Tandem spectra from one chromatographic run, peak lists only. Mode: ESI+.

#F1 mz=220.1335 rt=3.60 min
91.054 2
117.070 10
128.071 3
143.086 4
160.112 100
188.107 4
192.101 2
202.123 3
220.134 88

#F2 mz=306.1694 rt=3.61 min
96.081 10
228.139 6
256.133 9
260.165 5
262.181 5
274.035 9
274.144 16
288.125 4
288.160 15
306.170 100

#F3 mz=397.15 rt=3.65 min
227.107 47
269.117 46
287.128 70
315.123 74
333.135 100
343.119 58
361.130 92
379.104 49
379.145 95
397.152 56

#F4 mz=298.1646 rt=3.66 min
87.044 18
93.070 20
95.086 32
133.101 67
147.117 17
175.112 21
193.123 81
220.133 33
266.139 100
280.118 17

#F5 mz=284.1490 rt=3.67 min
80.050 27
95.086 17
119.086 9
126.055 20
152.071 10
191.107 16
202.123 17
220.134 22
248.128 15
266.139 100

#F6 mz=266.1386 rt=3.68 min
80.050 62
95.086 36
119.086 21
126.055 34
152.071 20
191.107 25
202.123 30
220.134 38
248.128 23
266.139 100

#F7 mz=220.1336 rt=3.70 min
95.086 2
117.070 6
128.071 3
143.086 2
159.092 2
160.112 56
174.128 4
202.123 6
202.142 2
220.134 100

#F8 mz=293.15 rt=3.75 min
176.107 16
202.123 18
204.139 35
230.118 12
247.143 16
248.128 45
249.160 17
275.138 28
276.123 29
293.149 100

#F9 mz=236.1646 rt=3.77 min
96.081 2
105.070 2
114.092 4
119.086 1
152.107 2
190.122 4
218.082 1
218.120 4
218.154 22
236.165 100

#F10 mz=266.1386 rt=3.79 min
80.050 30
95.086 16
126.055 14
145.101 11
152.070 11
202.122 28
220.133 30
248.092 17
248.129 34
266.139 100

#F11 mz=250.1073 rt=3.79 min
84.044 4
164.071 5
176.107 7
188.107 5
190.086 7
204.102 34
222.113 12
232.097 14
232.133 8
250.107 100

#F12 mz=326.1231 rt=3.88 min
162.091 18
206.081 31
248.092 61
262.109 15
266.102 100
280.154 23
290.103 17
308.113 35
308.150 22
326.123 34

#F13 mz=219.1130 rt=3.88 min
130.065 2
132.044 3
132.081 5
159.092 66
160.076 100
177.102 43
201.103 19
201.139 3
219.114 19

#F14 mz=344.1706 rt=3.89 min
75.044 10
93.070 54
100.039 44
111.080 9
121.101 36
132.066 18
146.045 35
178.071 100
309.097 7
309.132 8

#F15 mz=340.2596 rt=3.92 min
87.044 7
100.112 30
114.091 8
196.170 13
209.165 7
213.196 33
226.192 7
322.129 12
322.249 65
340.259 100

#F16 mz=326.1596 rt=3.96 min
106.065 18
166.086 34
202.123 55
212.092 39
230.118 16
262.143 63
280.154 89
308.113 23
308.149 49
326.160 100

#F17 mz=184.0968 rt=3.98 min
96.081 2
110.060 5
122.096 3
124.076 100
138.091 25
166.086 26
184.097 59

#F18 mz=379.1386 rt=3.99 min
249.128 34
269.118 36
287.128 37
315.123 53
333.134 39
343.123 35
361.100 36
361.133 52
361.175 43
379.142 100

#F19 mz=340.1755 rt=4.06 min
95.085 13
122.060 13
276.125 12
276.160 11
280.154 20
294.170 47
308.149 93
322.129 29
322.165 42
340.177 100

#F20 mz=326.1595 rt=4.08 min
80.050 27
95.086 19
140.071 17
161.096 18
166.086 16
175.112 19
202.123 18
207.138 19
280.154 100
326.160 83

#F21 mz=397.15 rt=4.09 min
227.108 45
269.117 51
287.128 51
315.122 94
333.134 100
343.118 46
351.144 45
361.129 93
379.140 96
397.147 75

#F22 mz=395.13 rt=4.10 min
285.112 47
303.123 46
313.143 54
331.118 73
349.129 47
359.114 46
359.152 41
377.125 71
377.163 56
395.133 100

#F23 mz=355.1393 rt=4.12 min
203.107 56
217.122 44
227.107 43
231.102 46
245.117 71
263.127 42
273.112 86
291.123 100
319.118 86
337.129 85

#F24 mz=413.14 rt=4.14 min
104.107 60
184.073 59
257.117 47
285.112 53
303.122 74
331.117 100
349.129 90
359.110 49
377.119 83
395.129 69

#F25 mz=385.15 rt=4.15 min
215.107 52
243.101 58
257.117 67
275.128 67
285.112 74
303.122 89
321.134 86
331.117 64
349.129 100
367.135 58

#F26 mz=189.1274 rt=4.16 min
105.070 5
119.086 10
143.086 4
145.101 20
147.117 18
156.094 23
159.117 10
171.117 58
174.104 5
189.127 100

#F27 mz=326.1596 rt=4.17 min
80.050 20
95.086 17
114.091 27
131.118 26
202.123 20
262.144 20
280.154 100
308.113 25
308.150 18
326.160 96

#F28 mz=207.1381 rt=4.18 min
85.029 100
105.070 14
109.101 18
119.086 16
121.101 16
123.117 90
147.117 28
149.096 22
189.127 19
207.138 76

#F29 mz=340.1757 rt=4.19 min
88.039 15
94.065 17
95.086 8
154.086 9
208.119 18
234.149 6
250.130 12
280.140 8
294.169 100
340.174 76

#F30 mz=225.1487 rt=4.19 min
81.070 9
85.029 87
95.086 4
109.101 12
121.101 8
123.117 100
125.060 6
149.096 11
189.127 7
207.138 25

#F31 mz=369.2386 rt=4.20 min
114.091 66
189.091 51
245.117 53
259.132 75
287.127 100
305.102 53
305.139 92
315.123 63
333.134 96
351.146 97

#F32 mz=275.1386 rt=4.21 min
212.107 17
228.089 34
229.099 33
229.136 12
230.118 7
231.113 16
242.105 54
257.092 8
257.129 100
275.139 82

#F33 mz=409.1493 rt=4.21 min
257.117 31
285.112 27
299.127 46
317.139 32
327.122 56
345.134 55
363.144 33
373.126 48
391.140 72
409.150 100

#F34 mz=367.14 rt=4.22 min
162.103 8
188.082 27
257.117 6
278.150 9
285.112 6
303.123 9
321.135 5
322.140 100
331.118 6
349.131 8

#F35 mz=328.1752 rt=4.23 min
75.044 14
84.045 23
86.097 11
93.070 74
111.081 11
116.071 45
121.101 48
130.050 37
162.076 100
328.176 14

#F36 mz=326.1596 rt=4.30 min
95.086 42
161.096 24
175.112 32
193.122 20
202.123 21
203.107 28
248.128 25
266.139 16
280.154 58
326.160 100

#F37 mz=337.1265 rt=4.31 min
150.078 100
227.106 4
245.116 4
273.112 5
273.148 4
291.124 4
301.143 4
319.119 6
319.157 5
337.127 12

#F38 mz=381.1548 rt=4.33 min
229.123 52
257.118 53
271.133 64
299.128 85
317.102 53
317.139 95
335.151 47
345.135 79
363.146 100
381.158 96

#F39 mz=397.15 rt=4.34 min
227.107 37
245.117 36
273.112 35
287.128 58
315.122 75
333.134 100
343.118 37
351.144 48
361.129 76
379.138 77

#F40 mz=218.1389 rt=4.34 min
95.086 8
97.065 24
113.096 13
115.075 5
143.070 4
155.107 100
201.112 12

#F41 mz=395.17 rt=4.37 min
285.112 51
313.143 63
331.117 80
331.155 58
349.129 52
359.113 61
359.151 61
377.124 81
377.163 91
395.172 100

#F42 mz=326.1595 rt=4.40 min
95.086 29
138.055 20
161.096 14
175.112 25
202.123 14
203.107 24
248.128 22
266.138 14
280.154 50
326.160 100

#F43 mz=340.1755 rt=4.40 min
88.039 35
94.065 6
95.086 33
155.107 8
166.086 10
216.138 10
280.154 13
294.169 71
322.166 6
340.176 100

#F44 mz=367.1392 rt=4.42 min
257.117 65
275.128 51
285.112 60
303.123 96
321.134 64
331.118 60
331.155 48
349.129 100
349.168 47
367.139 84

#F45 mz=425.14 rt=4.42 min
315.123 75
343.118 82
343.155 70
361.129 100
361.166 58
389.116 71
389.169 72
407.135 75
407.182 67
425.144 77

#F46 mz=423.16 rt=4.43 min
253.122 38
295.133 44
299.128 53
313.144 51
323.127 42
341.139 70
359.113 39
359.150 85
387.145 69
405.158 100

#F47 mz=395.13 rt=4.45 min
285.113 50
313.143 60
331.118 62
331.155 69
349.130 54
359.112 45
359.151 65
377.124 69
377.163 79
395.133 100

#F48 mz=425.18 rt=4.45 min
297.148 54
315.122 64
343.118 77
343.155 74
361.126 94
361.171 54
379.136 55
389.116 76
389.168 73
407.127 100

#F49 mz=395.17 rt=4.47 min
285.112 58
313.143 77
331.118 80
331.155 73
349.129 58
359.113 52
359.151 88
377.124 82
377.163 89
395.173 100

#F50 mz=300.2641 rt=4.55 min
81.070 2
85.065 2
128.107 21
142.123 100
156.139 25
237.112 3
265.107 4
283.116 3
300.264 91

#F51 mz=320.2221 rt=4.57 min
93.070 4
105.034 4
110.097 7
142.123 28
162.092 26
242.191 4
260.201 15
278.211 17
302.209 5
320.223 100

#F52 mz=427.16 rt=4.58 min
86.097 60
271.133 48
299.127 59
317.139 70
345.134 94
363.144 78
373.125 58
391.137 98
409.150 93
409.292 100

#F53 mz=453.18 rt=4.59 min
325.144 67
343.155 55
353.139 63
371.151 100
389.165 76
399.144 54
417.159 82
435.171 76
447.348 59
453.174 82

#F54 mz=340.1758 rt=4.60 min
95.086 72
138.091 67
157.101 39
185.096 50
202.123 34
203.107 36
231.102 69
248.128 100
294.134 52
340.177 57

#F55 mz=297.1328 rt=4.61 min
173.096 23
187.112 25
191.107 33
205.123 48
215.107 27
233.117 100
251.128 72
261.113 25
279.122 51
297.133 56

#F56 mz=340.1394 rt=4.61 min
95.086 71
138.091 65
157.101 36
185.096 50
202.123 36
203.107 36
231.102 73
248.128 100
280.154 33
294.134 45

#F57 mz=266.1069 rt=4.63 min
134.046 3
165.023 3
182.050 100
194.050 4
205.054 2
231.070 8
248.096 20
266.107 60

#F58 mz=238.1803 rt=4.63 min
93.070 7
105.070 10
107.086 14
119.086 34
133.101 10
161.133 39
175.148 7
203.143 7
221.154 7
238.180 100

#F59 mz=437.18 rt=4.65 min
184.073 100
267.138 58
355.118 69
355.155 87
373.128 97
373.167 98
391.133 67
401.166 80
419.134 86
419.182 78

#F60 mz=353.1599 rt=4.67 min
229.122 46
243.138 50
271.133 73
289.108 56
289.144 91
307.118 44
317.139 67
335.112 53
335.150 99
353.161 100

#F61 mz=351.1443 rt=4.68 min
171.117 43
241.123 50
245.117 45
259.133 54
269.117 47
287.128 88
305.140 57
315.123 68
333.135 99
351.145 100

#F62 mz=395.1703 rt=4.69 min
87.044 53
271.133 44
285.148 57
313.143 79
331.117 50
331.155 62
359.150 71
377.123 48
377.162 82
395.171 100

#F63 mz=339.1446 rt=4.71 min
187.112 43
215.107 45
229.122 60
247.133 47
257.117 65
275.128 99
293.139 53
303.123 74
321.134 100
339.144 88

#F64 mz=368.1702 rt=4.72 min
203.107 46
217.122 47
241.122 53
245.117 52
259.133 71
287.128 93
305.139 100
323.150 47
333.134 91
351.145 100

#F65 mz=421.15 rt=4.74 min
329.139 23
339.123 24
339.160 22
357.134 35
357.172 32
375.143 26
385.169 29
403.130 20
403.185 35
421.149 100

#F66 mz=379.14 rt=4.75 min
269.117 35
287.128 35
297.148 33
315.123 55
315.159 44
333.134 45
343.155 46
361.129 60
361.167 59
379.138 100

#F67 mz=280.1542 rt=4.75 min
80.050 44
95.086 68
119.086 20
126.055 23
145.101 17
191.107 35
202.123 33
220.133 16
248.128 20
280.155 100

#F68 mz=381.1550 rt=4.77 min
229.123 49
243.138 49
271.133 73
289.143 55
299.128 83
317.139 100
335.150 60
345.134 81
363.143 98
381.156 82

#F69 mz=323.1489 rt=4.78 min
171.117 32
217.123 37
231.102 32
231.138 33
241.123 32
259.133 65
277.144 35
287.128 41
305.142 64
323.151 100

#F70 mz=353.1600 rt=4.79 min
229.123 44
243.138 60
267.186 77
271.133 62
289.107 48
289.143 100
317.139 87
335.113 48
335.150 79
353.160 90

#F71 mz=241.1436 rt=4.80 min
97.065 34
99.044 25
109.101 47
163.112 34
167.071 72
181.086 100
185.081 20
195.102 31
223.133 20
241.144 49

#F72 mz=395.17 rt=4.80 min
271.133 55
285.149 58
313.143 79
331.118 64
331.155 91
349.129 49
359.151 81
377.123 70
377.162 98
395.171 100

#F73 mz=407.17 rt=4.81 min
297.149 36
315.160 28
325.144 39
343.118 29
343.155 49
347.197 46
361.166 34
371.151 44
389.163 59
407.172 100

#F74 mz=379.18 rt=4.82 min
287.128 43
297.148 36
315.123 49
315.159 53
333.134 58
343.118 43
343.155 45
361.129 65
361.166 63
379.179 100

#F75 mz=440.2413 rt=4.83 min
86.097 7
184.074 100
341.139 7
359.149 6
377.163 6
387.142 8
405.155 12
422.189 7
423.168 8
440.241 13

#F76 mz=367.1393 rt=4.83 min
215.107 69
257.117 68
285.112 69
285.149 69
303.123 100
303.159 70
331.118 68
331.154 86
349.129 100
349.165 76

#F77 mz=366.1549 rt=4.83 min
82.029 7
128.034 13
168.066 7
191.107 8
292.154 5
302.140 5
320.150 23
338.160 10
348.146 12
366.155 100

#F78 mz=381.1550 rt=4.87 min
185.133 41
229.122 42
243.138 41
271.133 66
299.128 69
317.139 99
335.150 55
345.134 77
363.145 90
381.154 100

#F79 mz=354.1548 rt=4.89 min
95.086 41
145.101 30
185.096 35
220.134 48
231.102 62
248.128 44
249.112 31
262.144 100
266.139 50
308.149 84

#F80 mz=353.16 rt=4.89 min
215.107 39
229.123 45
243.138 49
271.133 58
289.144 100
307.154 40
317.139 77
335.112 43
335.150 75
353.160 76

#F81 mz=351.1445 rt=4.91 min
199.112 34
241.123 43
245.117 34
259.133 52
287.128 75
305.139 59
315.123 48
333.134 75
333.171 44
351.145 100

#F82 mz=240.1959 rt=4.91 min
86.060 4
87.044 9
98.060 2
104.071 34
109.101 4
112.112 6
116.071 3
170.118 3
172.133 18
240.196 100

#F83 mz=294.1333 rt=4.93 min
87.044 7
138.091 11
139.039 5
150.092 47
202.122 8
230.118 11
248.127 11
258.112 47
276.123 81
294.134 100

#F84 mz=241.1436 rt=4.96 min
97.029 37
107.086 40
111.081 38
125.096 34
139.075 34
163.112 37
165.091 39
181.122 100
223.133 98
241.143 54

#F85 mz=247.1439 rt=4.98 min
174.092 14
174.128 10
176.107 4
200.094 4
202.123 100
212.107 8
218.105 4
229.137 4
230.118 30
247.145 67

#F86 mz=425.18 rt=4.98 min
297.148 37
315.122 38
315.159 43
325.144 34
343.155 59
361.166 51
371.150 35
389.162 58
407.177 54
425.181 100

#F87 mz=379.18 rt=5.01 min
269.117 42
287.128 50
297.148 42
315.123 61
315.159 77
333.133 59
343.155 72
361.128 82
361.166 82
379.176 100

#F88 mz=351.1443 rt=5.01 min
241.122 39
259.133 37
269.117 27
287.128 60
287.164 26
305.138 49
315.122 36
333.133 72
333.171 32
351.143 100

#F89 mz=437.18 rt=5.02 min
266.137 49
309.148 50
327.159 58
355.155 80
373.122 56
373.168 75
383.148 48
391.182 52
401.161 98
419.175 100

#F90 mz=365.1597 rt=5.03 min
241.123 30
255.138 41
273.149 30
283.133 44
301.107 28
301.143 81
319.155 42
329.139 52
347.150 83
365.160 100

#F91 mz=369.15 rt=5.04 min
217.122 51
241.123 52
245.117 61
259.133 70
287.127 84
305.138 100
323.149 53
333.133 88
351.144 85
369.151 45

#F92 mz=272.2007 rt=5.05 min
85.029 7
94.065 37
95.086 6
121.101 78
123.080 33
135.117 91
172.112 10
179.143 26
254.190 11
272.201 100

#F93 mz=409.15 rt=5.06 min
299.127 49
327.122 44
327.160 51
345.134 56
345.171 47
363.144 49
373.166 48
391.131 69
391.184 47
409.148 100

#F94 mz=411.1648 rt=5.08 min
283.133 43
287.128 44
301.143 59
329.138 88
347.150 100
357.133 46
365.162 46
375.144 83
393.154 91
411.161 71

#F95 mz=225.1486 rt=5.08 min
99.044 21
107.086 14
109.101 12
119.086 12
121.101 30
137.096 29
147.117 13
149.096 100
189.128 26
207.138 15

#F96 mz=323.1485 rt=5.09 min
88.039 56
171.117 31
217.123 35
231.138 40
259.133 51
277.143 41
287.128 35
305.139 55
305.175 30
323.149 100

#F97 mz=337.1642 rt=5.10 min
245.117 32
255.138 34
273.113 35
273.149 51
291.123 35
291.159 30
301.143 47
319.118 37
319.155 62
337.164 100

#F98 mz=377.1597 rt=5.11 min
269.117 55
269.154 49
287.128 51
297.149 58
315.122 75
315.159 79
333.133 69
343.155 78
361.129 73
361.166 100

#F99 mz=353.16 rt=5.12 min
229.123 42
243.138 60
261.149 35
271.133 74
289.108 35
289.143 95
307.154 47
317.138 91
335.149 93
353.160 100

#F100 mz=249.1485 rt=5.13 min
95.049 51
109.028 56
119.086 36
145.101 36
157.101 35
175.076 60
189.091 33
203.106 42
231.137 50
249.151 100

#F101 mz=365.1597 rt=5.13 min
241.123 33
255.138 42
259.133 29
273.149 42
283.133 40
301.143 86
319.154 45
329.139 61
347.150 84
365.160 100

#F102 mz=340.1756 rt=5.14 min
80.050 21
95.086 39
175.112 39
202.123 24
203.107 36
207.138 22
234.149 20
262.143 20
294.169 84
340.176 100

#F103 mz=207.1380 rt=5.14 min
81.070 3
85.029 100
123.117 40
151.075 5
189.127 2
207.138 36

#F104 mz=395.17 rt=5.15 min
271.133 41
285.148 65
303.159 40
313.143 73
317.139 43
331.154 93
349.166 47
359.150 79
377.161 96
395.169 100

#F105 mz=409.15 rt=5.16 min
299.128 65
317.139 61
327.159 80
345.134 100
345.171 70
363.144 64
373.128 62
373.166 88
391.131 99
391.182 82

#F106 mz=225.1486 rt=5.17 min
85.028 100
99.044 20
107.086 14
121.101 10
123.117 64
151.075 11
167.107 14
183.138 11
207.138 99
225.149 31

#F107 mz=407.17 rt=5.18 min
283.133 30
297.148 37
315.159 28
325.144 48
343.155 65
361.166 37
371.148 43
371.190 24
389.160 63
407.170 100

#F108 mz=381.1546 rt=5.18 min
105.070 100
119.086 55
229.159 38
271.133 41
299.128 44
317.139 58
335.148 35
345.134 42
363.144 59
381.154 49

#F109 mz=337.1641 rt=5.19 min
95.086 87
245.117 30
273.112 32
273.148 57
291.122 34
291.159 29
301.142 49
319.117 41
319.154 64
337.164 100

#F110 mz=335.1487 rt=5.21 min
183.117 21
229.122 26
243.138 30
257.116 20
271.133 42
289.144 40
299.128 23
317.139 48
317.176 25
335.148 100

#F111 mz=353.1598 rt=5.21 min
159.117 38
229.123 49
243.138 55
261.148 43
271.133 69
289.143 93
307.154 51
317.139 84
335.149 93
353.158 100

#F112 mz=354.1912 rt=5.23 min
88.039 28
94.065 11
95.086 34
216.138 9
294.170 10
308.185 100
319.155 12
336.148 13
337.165 10
354.192 93

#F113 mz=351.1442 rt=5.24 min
150.077 22
259.133 28
287.128 44
287.164 26
305.138 32
315.122 24
315.159 25
333.133 45
333.171 32
351.143 100

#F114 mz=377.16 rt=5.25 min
267.138 21
269.154 16
271.133 17
285.148 26
313.143 41
331.154 32
341.139 25
359.150 41
359.188 15
377.160 100

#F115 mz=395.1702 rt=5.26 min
267.138 34
271.133 38
285.148 54
313.143 82
317.139 36
331.154 98
341.139 35
359.150 72
377.160 86
395.169 100

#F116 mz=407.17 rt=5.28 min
255.138 22
297.148 32
301.143 19
315.159 22
325.144 35
343.154 50
361.165 32
371.148 37
389.160 63
407.168 100

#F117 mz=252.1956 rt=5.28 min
93.070 9
105.070 8
107.086 15
119.086 9
121.101 9
133.101 9
161.096 15
161.132 8
175.148 10
252.196 100

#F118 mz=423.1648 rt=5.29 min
299.128 47
313.143 67
331.155 52
341.138 78
341.176 43
359.149 100
377.160 62
387.139 70
387.182 47
405.150 88

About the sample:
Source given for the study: environmental samples
Instrument: Q Exactive
Extract: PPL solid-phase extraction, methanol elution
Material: seawater dissolved organic matter
Method: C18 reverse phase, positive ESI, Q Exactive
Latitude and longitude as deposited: 34.85 N, 121.44 W
Data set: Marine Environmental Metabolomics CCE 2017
